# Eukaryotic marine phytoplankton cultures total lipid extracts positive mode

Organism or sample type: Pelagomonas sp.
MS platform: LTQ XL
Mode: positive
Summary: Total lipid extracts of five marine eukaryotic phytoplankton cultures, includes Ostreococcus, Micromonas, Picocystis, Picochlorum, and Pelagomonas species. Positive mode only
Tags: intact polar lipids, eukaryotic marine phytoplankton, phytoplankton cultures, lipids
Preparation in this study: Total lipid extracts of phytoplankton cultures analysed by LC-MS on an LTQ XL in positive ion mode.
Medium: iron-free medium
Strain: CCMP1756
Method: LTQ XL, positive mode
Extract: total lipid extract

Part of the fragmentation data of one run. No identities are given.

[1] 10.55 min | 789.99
331.355 | 7
333.172 | 42
334.194 | 10
335.352 | 21
336.229 | 8
421.313 | 8
461.430 | 12
463.476 | 7
499.969 | 6
511.000 | 11
517.358 | 32
518.531 | 10
522.462 | 6
537.615 | 8
591.564 | 16
592.492 | 11
605.266 | 10
609.454 | 62
610.524 | 100
631.363 | 6
639.468 | 6
653.141 | 13
687.708 | 8
727.984 | 8
729.508 | 16
731.407 | 6
733.504 | 7
744.117 | 8
753.458 | 14
754.440 | 15
757.591 | 10
770.684 | 8
771.451 | 22
772.327 | 10
773.319 | 8
776.350 | 6

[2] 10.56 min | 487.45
177.040 | 3
280.271 | 2
287.132 | 12
291.169 | 5
292.259 | 33
293.184 | 8
305.171 | 2
336.185 | 12
337.161 | 3
359.151 | 10
360.292 | 23
361.287 | 2
380.192 | 8
402.041 | 2
406.135 | 2
424.328 | 7
426.430 | 2
427.348 | 6
442.224 | 2
443.407 | 5
444.375 | 2
451.162 | 100
452.187 | 34
454.126 | 3
455.289 | 3
468.960 | 35
469.765 | 10
470.408 | 3
472.368 | 2
473.143 | 3

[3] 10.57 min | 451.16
155.075 | 14
173.129 | 38
174.137 | 5
187.030 | 5
193.066 | 8
199.053 | 6
217.214 | 91
218.158 | 20
235.112 | 4
259.190 | 52
260.077 | 11
303.178 | 100
304.239 | 24
365.018 | 9
393.205 | 3

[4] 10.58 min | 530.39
198.118 | 8
199.094 | 6
315.309 | 3
316.275 | 3
329.272 | 2
330.341 | 3
331.292 | 5
332.277 | 9
355.257 | 2
356.229 | 7
357.268 | 9
358.359 | 3
371.341 | 31
372.315 | 74
373.358 | 11
403.121 | 3
458.413 | 2
472.563 | 7
473.360 | 34
474.375 | 8
498.337 | 3
499.338 | 33
500.379 | 8
513.388 | 20
514.375 | 100
515.420 | 21
516.391 | 3

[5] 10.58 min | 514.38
315.290 | 3
316.167 | 5
329.266 | 5
330.240 | 8
343.280 | 4
344.339 | 7
355.303 | 2
356.263 | 7
358.415 | 3
359.271 | 3
457.250 | 4
458.413 | 4
498.260 | 26
499.358 | 100
500.399 | 14
512.462 | 3

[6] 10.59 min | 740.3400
241.221 | 3
259.289 | 5
285.286 | 57
333.236 | 17
467.240 | 2
509.197 | 2
529.259 | 2
543.407 | 21
561.410 | 100
681.466 | 2
705.338 | 20
723.435 | 3

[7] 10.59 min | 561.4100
161.088 | 9
175.063 | 8
185.187 | 2
199.095 | 2
217.081 | 4
241.213 | 31
243.213 | 4
259.168 | 64
277.288 | 4
285.190 | 100
315.342 | 6
333.319 | 45
447.081 | 2
469.453 | 3
543.400 | 48

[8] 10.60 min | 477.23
148.977 | 3
191.103 | 3
207.068 | 2
232.995 | 43
234.003 | 4
247.023 | 100
248.155 | 10
251.083 | 6
253.177 | 13
254.100 | 2
265.089 | 5
267.144 | 18
268.211 | 3
271.096 | 5
376.271 | 3
419.172 | 14
420.115 | 4
441.996 | 3

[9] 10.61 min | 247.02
98.953 | 100
99.909 | 5
171.001 | 72
171.917 | 8
189.059 | 29
190.123 | 5
228.990 | 62
230.023 | 9

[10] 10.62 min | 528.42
198.054 | 12
199.174 | 2
315.256 | 4
316.254 | 3
329.298 | 5
331.318 | 12
341.218 | 3
343.244 | 4
355.397 | 7
356.270 | 15
357.343 | 4
371.268 | 100
372.364 | 19
457.319 | 3
472.283 | 38
473.368 | 13
498.379 | 37
499.384 | 16
512.478 | 22
513.399 | 94
514.425 | 36

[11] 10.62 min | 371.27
171.039 | 2
198.164 | 13
199.164 | 3
214.101 | 3
341.246 | 6
342.308 | 3
355.259 | 16
356.235 | 100
357.334 | 18

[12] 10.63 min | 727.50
207.030 | 2
221.153 | 6
287.239 | 2
301.149 | 3
339.202 | 2
345.381 | 3
353.333 | 4
361.338 | 2
369.345 | 2
371.266 | 3
377.187 | 2
385.374 | 2
399.278 | 4
413.281 | 2
431.344 | 3
469.377 | 3
487.306 | 4
505.374 | 2
523.393 | 2
529.310 | 3
543.437 | 3
547.426 | 10
561.418 | 7
562.464 | 4
579.397 | 9
580.429 | 2
621.485 | 9
622.420 | 2
635.396 | 100
636.458 | 9
639.393 | 17
640.496 | 6
691.252 | 4
692.147 | 2
709.410 | 20
710.443 | 10

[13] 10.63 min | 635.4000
180.989 | 3
203.055 | 3
211.186 | 3
221.064 | 5
223.182 | 4
237.225 | 4
249.280 | 4
251.111 | 4
277.309 | 7
279.304 | 9
286.230 | 4
291.253 | 5
301.297 | 21
305.190 | 4
307.361 | 9
313.109 | 3
323.228 | 10
329.280 | 5
335.087 | 3
339.346 | 11
361.243 | 5
363.397 | 4
367.153 | 3
411.196 | 3
413.442 | 9
431.259 | 4
443.378 | 5
451.397 | 7
469.451 | 18
487.355 | 20
511.436 | 4
529.468 | 16
547.442 | 100
548.492 | 3
575.557 | 4
617.395 | 3

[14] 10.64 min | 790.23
243.306 | 3
331.350 | 5
333.171 | 23
334.254 | 13
335.271 | 15
336.271 | 4
337.346 | 3
459.398 | 2
515.373 | 17
517.333 | 100
518.439 | 4
519.522 | 4
561.212 | 2
591.432 | 6
592.421 | 10
593.573 | 16
609.510 | 9
610.488 | 56
611.616 | 55
707.395 | 2
753.832 | 2
754.525 | 9
755.603 | 6
771.364 | 4
772.261 | 8
773.290 | 5

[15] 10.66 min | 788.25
241.230 | 5
257.296 | 5
331.251 | 10
333.265 | 45
335.329 | 15
360.959 | 5
416.072 | 4
439.319 | 4
443.340 | 4
505.511 | 4
509.355 | 4
511.427 | 4
517.632 | 7
525.318 | 4
534.970 | 6
553.100 | 4
567.369 | 4
588.557 | 5
591.479 | 14
607.454 | 4
608.591 | 38
609.479 | 100
621.723 | 5
653.255 | 4
727.363 | 8
745.100 | 4
751.730 | 5
752.432 | 21
753.439 | 16
755.636 | 4
756.487 | 5
768.227 | 5
769.456 | 10
770.456 | 12
779.283 | 7
780.469 | 4

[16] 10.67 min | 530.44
198.192 | 6
199.136 | 5
316.294 | 4
330.217 | 3
331.255 | 5
332.307 | 8
342.302 | 2
355.310 | 2
356.283 | 8
357.238 | 9
358.316 | 2
371.251 | 31
372.294 | 74
373.333 | 11
403.329 | 3
472.385 | 6
473.349 | 32
474.405 | 6
499.324 | 30
500.354 | 9
513.349 | 18
514.356 | 100
515.349 | 21
516.358 | 3

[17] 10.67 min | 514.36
316.273 | 5
317.291 | 3
329.325 | 7
330.308 | 4
341.270 | 3
342.311 | 3
343.295 | 4
344.332 | 6
355.410 | 6
356.313 | 6
457.274 | 5
458.323 | 4
483.406 | 3
485.272 | 3
498.249 | 34
499.357 | 100
500.366 | 20

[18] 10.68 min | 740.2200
241.289 | 4
259.284 | 6
285.203 | 64
333.203 | 17
467.239 | 2
529.286 | 3
543.552 | 22
561.415 | 100
705.292 | 16
721.393 | 2
722.234 | 3
723.406 | 3

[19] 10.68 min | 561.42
159.028 | 5
161.068 | 7
163.015 | 2
170.953 | 2
173.176 | 3
175.121 | 5
185.193 | 2
189.146 | 2
199.192 | 4
211.251 | 2
231.224 | 8
241.237 | 40
259.240 | 55
277.268 | 2
285.204 | 100
315.280 | 5
333.304 | 41
451.500 | 3
543.535 | 58

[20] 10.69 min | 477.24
148.926 | 5
232.995 | 38
234.100 | 3
247.039 | 100
248.094 | 10
251.229 | 5
253.082 | 12
265.130 | 5
267.089 | 15
271.152 | 5
309.001 | 2
376.301 | 5
419.155 | 14
420.251 | 3
442.172 | 2
459.354 | 2
477.245 | 3

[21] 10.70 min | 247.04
98.946 | 100
130.020 | 2
171.031 | 81
189.079 | 23
189.933 | 3
229.081 | 59
230.033 | 6

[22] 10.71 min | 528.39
198.116 | 14
199.146 | 2
315.272 | 6
316.281 | 4
329.195 | 7
331.357 | 13
332.280 | 2
341.252 | 3
343.324 | 5
355.272 | 8
356.255 | 13
357.347 | 5
371.285 | 99
372.305 | 24
457.415 | 2
472.358 | 40
473.350 | 14
498.283 | 41
499.293 | 16
512.356 | 19
513.378 | 100
514.362 | 39

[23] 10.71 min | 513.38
198.136 | 3
315.169 | 3
316.293 | 4
329.257 | 16
330.337 | 2
341.281 | 3
342.284 | 5
343.338 | 10
355.329 | 12
356.362 | 2
357.436 | 3
456.308 | 4
457.363 | 10
458.287 | 4
470.544 | 2
471.378 | 2
482.301 | 4
484.387 | 3
496.516 | 3
497.591 | 24
498.355 | 100
499.381 | 39

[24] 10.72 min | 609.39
333.271 | 2
335.294 | 4
499.556 | 2
517.484 | 6
532.234 | 12
533.254 | 8
535.384 | 2
549.194 | 39
550.197 | 13
565.214 | 8
566.319 | 4
591.193 | 100
592.231 | 5

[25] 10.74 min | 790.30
239.155 | 3
257.202 | 3
259.295 | 5
331.212 | 12
332.259 | 3
333.230 | 33
334.317 | 22
335.316 | 29
336.316 | 11
337.294 | 6
419.399 | 2
499.489 | 3
500.439 | 3
515.335 | 15
517.333 | 76
518.497 | 4
519.412 | 4
537.370 | 2
541.403 | 2
591.347 | 5
592.408 | 18
593.475 | 16
609.499 | 28
610.504 | 97
611.543 | 100
737.376 | 2
753.410 | 2
754.537 | 15
755.504 | 9
772.221 | 4
773.355 | 3
777.507 | 2
780.583 | 3

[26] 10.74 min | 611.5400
187.163 | 8
227.217 | 9
240.218 | 8
253.231 | 11
257.296 | 21
258.183 | 9
259.081 | 27
271.131 | 7
277.161 | 11
295.289 | 12
319.217 | 8
333.401 | 24
334.327 | 10
335.273 | 10
336.306 | 31
339.164 | 7
366.358 | 9
383.660 | 7
414.389 | 11
419.282 | 10
420.362 | 10
431.405 | 7
460.314 | 10
474.345 | 8
488.541 | 13
500.573 | 25
511.524 | 8
512.538 | 11
513.470 | 15
514.720 | 10
518.508 | 52
519.579 | 56
536.367 | 12
537.660 | 8
592.656 | 100
593.532 | 92

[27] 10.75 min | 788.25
239.248 | 3
241.269 | 7
243.148 | 4
257.129 | 3
259.172 | 8
331.352 | 13
332.287 | 3
333.257 | 50
334.326 | 11
335.385 | 20
349.253 | 2
407.497 | 3
411.339 | 3
459.246 | 3
461.535 | 2
496.871 | 2
499.414 | 3
516.704 | 3
517.426 | 11
525.391 | 2
534.661 | 5
539.504 | 3
590.386 | 4
591.420 | 17
607.498 | 6
608.439 | 29
609.483 | 100
671.350 | 2
693.686 | 3
737.578 | 2
752.346 | 15
753.483 | 15
770.051 | 3

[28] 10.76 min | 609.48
186.974 | 12
195.195 | 27
225.114 | 9
227.268 | 13
239.232 | 11
241.203 | 20
257.215 | 17
259.193 | 24
267.333 | 12
269.110 | 9
277.174 | 26
305.870 | 26
325.199 | 13
331.245 | 37
332.035 | 10
335.410 | 23
355.143 | 9
357.061 | 13
365.304 | 15
367.158 | 11
381.241 | 12
387.280 | 14
389.761 | 10
401.352 | 35
431.413 | 19
435.333 | 11
487.445 | 14
499.317 | 27
517.479 | 55
525.617 | 14
527.470 | 9
535.311 | 13
551.414 | 23
552.352 | 10
590.723 | 64
591.550 | 100

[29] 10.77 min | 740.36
241.255 | 5
259.126 | 6
285.231 | 59
333.359 | 18
543.464 | 22
561.399 | 100
704.772 | 3
705.409 | 19
723.292 | 3

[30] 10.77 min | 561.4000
161.130 | 4
163.213 | 2
171.174 | 2
175.121 | 7
185.195 | 4
199.161 | 2
213.141 | 3
231.213 | 6
241.171 | 38
259.151 | 70
277.205 | 2
285.288 | 100
315.339 | 5
331.247 | 2
333.334 | 39
487.574 | 2
543.510 | 52
